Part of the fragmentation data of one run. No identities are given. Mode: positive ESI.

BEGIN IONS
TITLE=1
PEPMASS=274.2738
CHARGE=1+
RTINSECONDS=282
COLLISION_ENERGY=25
207.0455 2
274.2741 100
END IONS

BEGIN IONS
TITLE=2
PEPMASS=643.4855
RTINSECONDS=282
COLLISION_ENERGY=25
117.0913 100
175.1329 99
END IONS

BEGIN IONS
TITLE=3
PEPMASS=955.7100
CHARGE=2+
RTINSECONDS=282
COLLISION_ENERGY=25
87.0447 45
97.4784 31
97.4844 58
101.0967 27
115.0762 45
117.0916 100
175.1331 61
233.1752 35
770.4322 22
849.6486 21
END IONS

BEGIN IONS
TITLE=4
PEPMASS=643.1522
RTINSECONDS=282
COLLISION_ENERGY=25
643.0698 1
643.2931 100
643.5172 1
END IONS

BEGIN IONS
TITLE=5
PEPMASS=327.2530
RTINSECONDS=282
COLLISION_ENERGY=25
81.0705 52
89.0603 92
109.1013 30
127.1117 36
206.9482 38
327.2519 100
END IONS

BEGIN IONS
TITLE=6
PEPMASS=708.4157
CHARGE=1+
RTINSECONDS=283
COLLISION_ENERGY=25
88.1128 100
END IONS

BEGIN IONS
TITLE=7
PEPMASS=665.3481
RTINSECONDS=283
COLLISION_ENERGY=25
442.2031 31
606.7072 28
615.7245 31
621.3068 100
622.3132 76
END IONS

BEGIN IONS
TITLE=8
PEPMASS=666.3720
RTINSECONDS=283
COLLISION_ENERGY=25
223.0522 5
271.2065 7
279.1151 7
335.1772 8
433.1535 8
453.1221 8
509.1858 26
565.2484 11
621.3110 100
END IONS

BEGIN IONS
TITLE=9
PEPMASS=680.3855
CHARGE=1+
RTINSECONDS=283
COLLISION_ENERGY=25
223.0524 5
271.2072 5
279.1141 6
335.1777 4
433.1553 6
453.1236 5
509.1847 18
565.2447 9
621.3107 100
680.3867 5
END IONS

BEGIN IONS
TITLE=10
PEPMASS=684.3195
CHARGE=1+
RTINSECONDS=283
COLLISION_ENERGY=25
643.1850 4
643.2928 100
END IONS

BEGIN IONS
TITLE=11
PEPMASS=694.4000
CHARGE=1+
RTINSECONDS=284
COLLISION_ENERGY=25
187.8872 34
566.6451 37
575.4959 32
580.1216 45
580.2051 100
600.8135 35
621.3071 35
END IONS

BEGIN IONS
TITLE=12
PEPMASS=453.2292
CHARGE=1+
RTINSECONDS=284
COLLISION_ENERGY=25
102.1282 100
175.0166 5
223.0521 25
230.0130 6
241.0612 7
316.8671 5
397.0579 6
END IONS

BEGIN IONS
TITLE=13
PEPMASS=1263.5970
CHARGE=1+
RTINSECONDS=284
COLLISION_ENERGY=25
643.2930 100
684.3196 4
END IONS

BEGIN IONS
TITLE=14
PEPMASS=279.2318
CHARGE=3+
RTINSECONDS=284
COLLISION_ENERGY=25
80.9486 100
95.0862 12
97.4807 23
109.1017 12
141.1277 11
149.0236 18
243.2111 20
261.2215 22
279.2315 76
790.3752 9
END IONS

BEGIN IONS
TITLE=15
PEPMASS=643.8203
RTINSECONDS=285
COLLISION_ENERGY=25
117.0915 50
160.9519 63
161.0780 100
375.1710 55
END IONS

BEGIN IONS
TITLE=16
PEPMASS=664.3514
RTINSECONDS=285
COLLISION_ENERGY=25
157.7983 12
197.1540 11
459.1886 10
496.2679 24
503.7471 13
509.1843 27
539.8358 11
552.3348 23
621.3129 100
END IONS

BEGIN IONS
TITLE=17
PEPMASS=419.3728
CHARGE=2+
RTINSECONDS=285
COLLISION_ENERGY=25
75.5094 58
78.2304 59
97.4810 100
97.4865 83
106.3527 62
122.4627 59
122.5659 63
185.1977 62
313.5965 75
336.1068 66
END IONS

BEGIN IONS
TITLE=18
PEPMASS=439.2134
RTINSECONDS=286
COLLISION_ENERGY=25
88.1127 49
102.1283 100
223.2576 11
428.6700 12
END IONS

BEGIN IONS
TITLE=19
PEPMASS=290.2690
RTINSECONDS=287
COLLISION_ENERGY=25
242.2492 14
290.2678 100
END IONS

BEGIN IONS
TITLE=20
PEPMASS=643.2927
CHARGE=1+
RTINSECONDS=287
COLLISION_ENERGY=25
643.0703 1
643.2932 100
643.5185 1
END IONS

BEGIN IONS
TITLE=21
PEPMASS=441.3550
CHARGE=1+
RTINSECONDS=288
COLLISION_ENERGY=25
78.0589 1
136.9594 2
209.0036 2
267.0751 2
425.4093 2
441.3556 100
END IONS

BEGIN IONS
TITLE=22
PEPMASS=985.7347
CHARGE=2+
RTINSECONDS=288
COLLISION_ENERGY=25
87.0447 55
97.4824 48
108.0858 30
115.0761 54
117.0914 100
175.1338 62
1073.9543 30
1296.5872 31
1473.3337 30
1957.9519 32
END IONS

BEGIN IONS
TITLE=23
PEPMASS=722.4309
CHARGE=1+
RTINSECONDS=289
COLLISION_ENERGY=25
102.1283 100
END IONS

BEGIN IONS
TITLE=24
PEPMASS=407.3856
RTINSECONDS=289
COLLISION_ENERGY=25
152.9668 1
351.3224 2
361.3273 2
407.3860 100
END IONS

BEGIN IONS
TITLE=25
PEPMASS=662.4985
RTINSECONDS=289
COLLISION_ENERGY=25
108.0857 51
115.0754 47
117.0914 100
175.1331 82
233.1743 32
250.9964 23
362.6720 27
451.5027 26
541.3156 28
651.0850 31
END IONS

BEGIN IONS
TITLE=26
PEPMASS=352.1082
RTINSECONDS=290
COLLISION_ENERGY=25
97.4821 8
102.1283 100
261.4377 4
288.5513 4
END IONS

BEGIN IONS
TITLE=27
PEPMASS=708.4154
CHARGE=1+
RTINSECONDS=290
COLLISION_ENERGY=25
88.1128 100
END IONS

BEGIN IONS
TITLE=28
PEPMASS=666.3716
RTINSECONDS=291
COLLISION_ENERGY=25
223.0516 6
279.1144 7
335.1777 7
433.1554 6
453.1243 6
509.1859 23
565.2493 9
621.3115 100
END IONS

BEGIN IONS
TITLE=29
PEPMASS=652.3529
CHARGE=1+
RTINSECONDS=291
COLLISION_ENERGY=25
223.0520 4
271.2057 6
279.1151 6
335.1774 7
433.1519 9
453.1209 6
509.1846 28
565.2468 14
621.3110 100
END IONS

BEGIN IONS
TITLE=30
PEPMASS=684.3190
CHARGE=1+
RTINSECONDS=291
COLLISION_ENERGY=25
643.2932 100
684.3182 6
END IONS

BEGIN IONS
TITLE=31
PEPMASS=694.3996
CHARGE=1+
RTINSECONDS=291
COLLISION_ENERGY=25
116.1356 50
372.1033 59
509.1729 63
599.6634 66
621.3029 100
END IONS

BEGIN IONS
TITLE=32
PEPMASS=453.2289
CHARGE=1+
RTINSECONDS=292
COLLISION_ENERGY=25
102.1283 100
223.0513 7
397.0595 4
END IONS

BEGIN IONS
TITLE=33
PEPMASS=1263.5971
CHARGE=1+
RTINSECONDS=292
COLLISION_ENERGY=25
643.2928 100
684.3175 5
END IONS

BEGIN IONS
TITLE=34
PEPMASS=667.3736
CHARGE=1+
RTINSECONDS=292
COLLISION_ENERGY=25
223.0521 11
278.2145 9
343.3953 11
367.9375 10
392.9348 11
504.0889 9
510.1893 14
523.6179 9
622.3148 100
END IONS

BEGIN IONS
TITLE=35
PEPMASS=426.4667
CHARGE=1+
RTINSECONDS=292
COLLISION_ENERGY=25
77.0529 2
121.1499 2
244.9167 2
426.4670 100
END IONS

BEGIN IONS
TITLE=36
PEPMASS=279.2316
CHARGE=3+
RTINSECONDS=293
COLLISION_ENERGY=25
80.9486 70
81.0705 14
90.9771 13
97.4812 14
111.0813 13
121.1013 14
141.1268 21
149.0235 13
243.2103 19
279.2322 100
END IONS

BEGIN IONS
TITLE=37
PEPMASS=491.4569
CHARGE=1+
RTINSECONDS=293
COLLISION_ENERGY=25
154.1225 99
171.1493 100
208.0956 11
327.2607 12
375.7294 12
END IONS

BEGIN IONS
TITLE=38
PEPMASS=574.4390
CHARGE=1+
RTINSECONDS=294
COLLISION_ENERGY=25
102.1283 100
END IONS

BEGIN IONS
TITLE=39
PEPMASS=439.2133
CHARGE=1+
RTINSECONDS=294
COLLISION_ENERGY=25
88.1127 36
102.1283 100
120.9478 6
370.1747 6
END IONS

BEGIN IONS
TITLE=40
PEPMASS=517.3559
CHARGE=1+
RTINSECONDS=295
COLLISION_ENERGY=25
97.4810 100
501.0416 60
END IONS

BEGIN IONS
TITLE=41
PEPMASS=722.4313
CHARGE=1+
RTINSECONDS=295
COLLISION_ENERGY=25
102.1283 100
END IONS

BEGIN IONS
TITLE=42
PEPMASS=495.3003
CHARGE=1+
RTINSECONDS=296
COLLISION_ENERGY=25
354.4171 1
495.3003 100
END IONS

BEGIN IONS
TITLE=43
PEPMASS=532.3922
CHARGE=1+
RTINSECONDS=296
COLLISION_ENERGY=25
134.9408 13
194.1159 23
210.1232 15
361.1941 100
417.2548 100
473.3173 63
END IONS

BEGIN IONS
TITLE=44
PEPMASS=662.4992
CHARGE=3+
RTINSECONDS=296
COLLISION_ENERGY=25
87.0448 36
97.4808 32
99.0811 31
101.0968 15
115.0759 52
117.0913 100
157.1234 21
175.1333 61
233.1745 38
551.3226 30
END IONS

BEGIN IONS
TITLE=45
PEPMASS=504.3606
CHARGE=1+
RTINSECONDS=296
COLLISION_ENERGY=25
98.9856 9
145.9709 9
361.1931 100
404.8630 14
417.2554 86
429.9332 12
473.3177 57
END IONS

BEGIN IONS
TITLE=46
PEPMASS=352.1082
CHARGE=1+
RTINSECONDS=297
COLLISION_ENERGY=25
97.4833 9
102.1283 100
END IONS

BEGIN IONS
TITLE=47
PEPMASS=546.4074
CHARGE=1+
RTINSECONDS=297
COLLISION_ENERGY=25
239.8275 65
242.0830 64
361.1943 91
417.2561 100
457.4733 70
END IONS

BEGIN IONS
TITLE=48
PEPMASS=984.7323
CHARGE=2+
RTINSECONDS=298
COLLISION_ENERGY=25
87.0447 39
97.4814 20
99.0812 29
108.0863 30
115.0758 56
117.0915 100
157.1229 20
175.1328 67
233.1753 40
680.5519 13
END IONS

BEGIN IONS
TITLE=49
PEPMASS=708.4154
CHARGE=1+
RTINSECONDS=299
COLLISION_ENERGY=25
88.1127 100
178.0488 27
198.7798 30
638.1890 32
END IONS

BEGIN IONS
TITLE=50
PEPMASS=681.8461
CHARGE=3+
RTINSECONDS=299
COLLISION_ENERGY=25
97.4807 49
115.0750 29
117.0914 100
128.7401 27
147.7553 29
195.8681 29
233.1754 45
365.2628 29
379.7831 29
505.1965 29
END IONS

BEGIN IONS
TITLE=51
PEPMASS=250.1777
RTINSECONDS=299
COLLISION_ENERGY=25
199.8127 8
223.9761 8
238.2372 8
241.9879 19
250.1780 100
END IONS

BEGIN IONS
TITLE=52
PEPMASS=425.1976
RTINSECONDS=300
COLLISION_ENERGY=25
85.0583 32
88.1125 100
90.9773 53
91.9383 31
163.9916 34
212.2709 28
220.9330 47
320.2502 28
END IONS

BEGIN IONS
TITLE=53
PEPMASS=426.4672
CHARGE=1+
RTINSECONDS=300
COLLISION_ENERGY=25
76.9472 4
97.4834 14
144.6360 4
210.6412 4
295.1571 4
426.4670 100
END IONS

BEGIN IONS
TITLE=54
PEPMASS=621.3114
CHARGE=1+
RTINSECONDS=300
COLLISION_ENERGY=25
215.1432 16
223.0520 36
271.2055 24
279.1151 44
335.1778 19
359.0489 12
397.0584 15
453.1234 32
509.1875 100
621.3174 51
END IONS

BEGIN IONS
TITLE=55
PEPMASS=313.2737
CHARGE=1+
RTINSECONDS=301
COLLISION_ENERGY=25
95.0862 70
97.4809 100
168.2131 55
313.2735 75
END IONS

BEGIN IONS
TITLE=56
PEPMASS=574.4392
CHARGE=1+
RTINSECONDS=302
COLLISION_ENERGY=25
102.1283 100
END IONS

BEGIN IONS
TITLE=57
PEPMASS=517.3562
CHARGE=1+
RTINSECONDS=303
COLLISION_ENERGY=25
97.4793 100
97.4864 79
110.4558 26
221.1032 35
223.4405 25
279.4174 28
340.2340 31
END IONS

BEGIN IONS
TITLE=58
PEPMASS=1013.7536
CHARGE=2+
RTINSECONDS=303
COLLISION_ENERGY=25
87.0446 41
97.4839 26
99.0811 20
115.0755 29
117.0915 100
157.1227 20
175.1332 46
227.2006 23
228.2034 20
580.1255 56
END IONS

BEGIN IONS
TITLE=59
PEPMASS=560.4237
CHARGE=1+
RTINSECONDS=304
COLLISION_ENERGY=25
88.0219 5
88.1128 100
89.9523 5
242.2411 6
265.7179 6
END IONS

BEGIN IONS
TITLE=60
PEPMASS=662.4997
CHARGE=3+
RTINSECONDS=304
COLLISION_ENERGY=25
87.0447 38
97.4835 63
99.0807 31
108.0862 69
115.0758 46
117.0915 100
157.1225 29
175.1331 76
495.2642 51
551.3268 41
END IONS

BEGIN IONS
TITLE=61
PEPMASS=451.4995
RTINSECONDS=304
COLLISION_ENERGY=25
97.4836 8
101.0734 6
147.3286 5
451.4989 100
END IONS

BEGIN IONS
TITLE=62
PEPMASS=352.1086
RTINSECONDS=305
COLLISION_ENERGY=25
102.1283 100
137.9343 5
138.1767 6
193.8801 6
END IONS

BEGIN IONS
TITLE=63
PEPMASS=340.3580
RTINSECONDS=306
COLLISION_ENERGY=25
108.9869 3
238.8620 4
261.2154 4
340.3574 100
END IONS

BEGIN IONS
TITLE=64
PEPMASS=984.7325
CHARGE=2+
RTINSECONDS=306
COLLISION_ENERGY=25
87.0451 41
97.4827 93
108.0864 44
117.0917 100
140.2614 41
175.1338 51
306.0660 42
490.2429 40
577.8297 40
1384.3070 49
END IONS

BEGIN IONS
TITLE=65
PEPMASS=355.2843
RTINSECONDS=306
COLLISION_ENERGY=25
75.9421 35
78.5113 33
80.5871 38
80.9223 32
97.4809 46
157.2263 32
355.2830 100
END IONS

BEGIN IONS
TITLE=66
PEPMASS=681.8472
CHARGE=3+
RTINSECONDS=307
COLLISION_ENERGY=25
87.0446 26
97.4793 27
97.4848 26
101.0965 23
108.0863 39
115.0756 41
117.0914 100
157.1227 28
175.1328 55
233.1751 33
END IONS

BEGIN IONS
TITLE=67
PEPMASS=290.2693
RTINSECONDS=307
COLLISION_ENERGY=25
214.9809 6
242.2473 17
290.2676 100
END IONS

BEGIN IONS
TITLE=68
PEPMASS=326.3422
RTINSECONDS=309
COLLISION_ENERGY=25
79.5399 3
89.3080 3
97.4846 6
130.5205 3
326.3420 100
END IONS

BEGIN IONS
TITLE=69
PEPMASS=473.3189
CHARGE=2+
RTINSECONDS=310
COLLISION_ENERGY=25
86.5407 32
97.4818 38
123.2522 27
195.1487 29
285.8147 30
361.1925 100
417.2545 68
450.2169 29
580.1278 96
868.1540 33
END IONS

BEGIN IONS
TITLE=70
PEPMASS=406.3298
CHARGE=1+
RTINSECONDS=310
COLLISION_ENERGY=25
88.9586 6
156.8431 6
360.2820 8
360.3235 100
406.3287 63
END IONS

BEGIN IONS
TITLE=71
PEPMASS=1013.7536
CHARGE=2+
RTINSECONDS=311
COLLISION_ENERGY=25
87.0445 38
97.4804 38
97.4870 17
99.0807 22
115.0757 53
117.0914 100
157.1216 21
175.1329 54
233.1742 37
291.2160 17
END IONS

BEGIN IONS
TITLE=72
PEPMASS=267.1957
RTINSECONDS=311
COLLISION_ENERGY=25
97.4807 48
114.8259 32
117.8047 37
119.0525 30
242.6536 34
249.1860 41
267.1949 100
END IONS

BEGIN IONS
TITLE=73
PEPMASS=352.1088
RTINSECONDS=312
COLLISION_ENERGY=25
97.4805 10
102.1283 100
181.0341 6
END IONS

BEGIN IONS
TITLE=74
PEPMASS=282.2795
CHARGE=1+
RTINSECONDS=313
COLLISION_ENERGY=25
85.0354 22
163.8445 24
236.8093 24
282.2783 100
END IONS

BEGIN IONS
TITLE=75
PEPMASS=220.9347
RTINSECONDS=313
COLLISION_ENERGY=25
90.9773 100
97.4831 15
102.6863 11
118.3070 9
125.2961 9
END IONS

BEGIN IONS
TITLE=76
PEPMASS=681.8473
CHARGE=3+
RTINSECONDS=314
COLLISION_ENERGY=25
87.0448 52
97.4798 24
108.0864 49
115.0759 40
117.0912 100
157.1229 25
175.1332 55
233.1754 46
291.2176 23
1836.3077 17
END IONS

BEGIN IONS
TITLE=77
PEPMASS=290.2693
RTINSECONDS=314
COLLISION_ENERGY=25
152.8849 6
242.2482 13
244.9998 5
290.2682 100
END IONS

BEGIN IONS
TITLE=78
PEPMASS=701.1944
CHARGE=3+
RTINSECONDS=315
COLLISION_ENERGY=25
97.4814 53
108.0863 33
115.0754 32
117.0914 81
175.1330 100
233.1749 47
305.1434 27
502.5979 27
1388.8752 31
2010.3662 34
END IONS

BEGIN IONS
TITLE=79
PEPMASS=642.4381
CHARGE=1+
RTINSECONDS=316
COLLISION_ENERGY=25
78.5025 5
91.5557 5
97.4801 10
119.0860 100
162.4967 4
END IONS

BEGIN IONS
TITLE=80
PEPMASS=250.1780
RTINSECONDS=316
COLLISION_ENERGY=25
174.2105 9
250.1784 100
END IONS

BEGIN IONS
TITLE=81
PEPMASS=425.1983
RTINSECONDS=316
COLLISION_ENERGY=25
87.0110 23
88.1128 100
90.9774 42
174.8728 24
220.9342 71
238.7860 27
288.9247 30
373.7884 26
END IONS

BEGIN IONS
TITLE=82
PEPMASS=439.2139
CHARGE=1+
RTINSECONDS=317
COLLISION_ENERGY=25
88.1127 45
97.4808 8
102.1282 100
107.3554 6
436.0809 8
END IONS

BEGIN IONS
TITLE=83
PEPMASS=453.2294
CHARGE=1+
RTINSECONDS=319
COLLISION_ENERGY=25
102.1283 100
END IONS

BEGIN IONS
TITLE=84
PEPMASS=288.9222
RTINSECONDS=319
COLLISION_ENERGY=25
90.9773 100
97.4812 6
220.9349 45
END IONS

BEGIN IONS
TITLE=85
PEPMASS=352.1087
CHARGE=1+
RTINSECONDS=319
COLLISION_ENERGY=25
81.0708 6
102.1283 100
163.0806 7
END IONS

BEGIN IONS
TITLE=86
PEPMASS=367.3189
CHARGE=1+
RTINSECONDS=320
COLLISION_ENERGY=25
100.9702 37
141.1252 43
218.0500 45
304.2420 42
356.9867 50
367.3180 100
END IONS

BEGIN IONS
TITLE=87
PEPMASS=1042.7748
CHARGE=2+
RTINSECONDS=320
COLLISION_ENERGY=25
87.0449 36
97.4807 19
99.0807 41
115.0756 35
117.0915 100
175.1331 43
233.1747 17
580.0898 34
580.1840 33
2019.3923 22
END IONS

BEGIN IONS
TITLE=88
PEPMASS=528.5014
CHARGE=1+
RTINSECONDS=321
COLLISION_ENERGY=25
84.9599 6
87.9498 6
107.9029 7
109.0845 7
114.8418 6
228.2325 36
232.2115 6
256.8284 7
463.1998 7
528.4998 100
END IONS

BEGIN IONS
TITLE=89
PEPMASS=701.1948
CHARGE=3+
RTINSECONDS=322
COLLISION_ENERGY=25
87.0445 26
97.4808 36
99.0808 23
108.0864 18
115.0761 21
117.0913 100
157.1230 21
175.1330 74
233.1750 35
513.7614 17
END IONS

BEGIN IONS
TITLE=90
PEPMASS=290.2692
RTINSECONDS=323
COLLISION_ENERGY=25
218.8930 6
242.2476 18
290.2681 100
END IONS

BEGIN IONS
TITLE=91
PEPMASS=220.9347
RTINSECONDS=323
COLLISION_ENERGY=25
90.9773 100
119.0857 9
142.0370 9
END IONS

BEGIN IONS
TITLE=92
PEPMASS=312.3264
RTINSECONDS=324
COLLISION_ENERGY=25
146.8265 7
147.1632 7
244.9672 6
285.8611 8
312.3259 100
END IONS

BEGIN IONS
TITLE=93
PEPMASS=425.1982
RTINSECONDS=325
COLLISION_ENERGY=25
88.1127 100
90.9772 73
94.9348 40
141.8358 38
220.9351 81
END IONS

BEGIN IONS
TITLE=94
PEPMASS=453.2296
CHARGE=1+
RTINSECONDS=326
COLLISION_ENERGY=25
102.1283 100
END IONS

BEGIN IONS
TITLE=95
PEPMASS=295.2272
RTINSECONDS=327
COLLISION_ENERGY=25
164.9203 81
213.1106 51
266.8945 68
272.9493 50
295.2263 100
END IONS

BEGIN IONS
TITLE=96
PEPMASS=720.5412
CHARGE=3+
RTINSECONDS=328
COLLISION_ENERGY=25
75.9193 31
97.4830 68
108.0863 42
117.0914 100
175.1332 64
233.1750 32
300.7016 33
443.2111 30
942.2014 41
985.6046 39
END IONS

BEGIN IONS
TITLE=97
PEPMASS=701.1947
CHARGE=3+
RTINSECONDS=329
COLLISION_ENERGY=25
97.4784 62
97.4848 76
108.0862 38
117.0917 100
174.5436 32
175.1331 57
233.1752 50
432.0994 32
1552.2183 34
1899.0363 37
END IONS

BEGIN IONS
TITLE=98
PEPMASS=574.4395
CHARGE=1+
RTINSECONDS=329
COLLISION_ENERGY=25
80.0075 6
88.1127 100
103.0758 6
111.0742 7
END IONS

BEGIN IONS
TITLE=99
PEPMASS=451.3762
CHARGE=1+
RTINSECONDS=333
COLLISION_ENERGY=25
195.8207 6
281.3268 7
350.9634 6
451.3773 100
END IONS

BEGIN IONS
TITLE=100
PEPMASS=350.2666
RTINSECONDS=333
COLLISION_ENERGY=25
110.0016 19
215.2264 20
304.2629 100
350.2660 79
END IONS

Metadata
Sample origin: Homo sapiens
Instrument: Thermo Q Exactive Orbitrap
Sample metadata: a blank or control run
Genotype: control shRNA (shNC)
Extract: methanol-chloroform lipid extraction
Strain: RCC4
Medium: DMEM with 10% fetal bovine serum
Method: positive ion mode
Material: renal cancer cells
Data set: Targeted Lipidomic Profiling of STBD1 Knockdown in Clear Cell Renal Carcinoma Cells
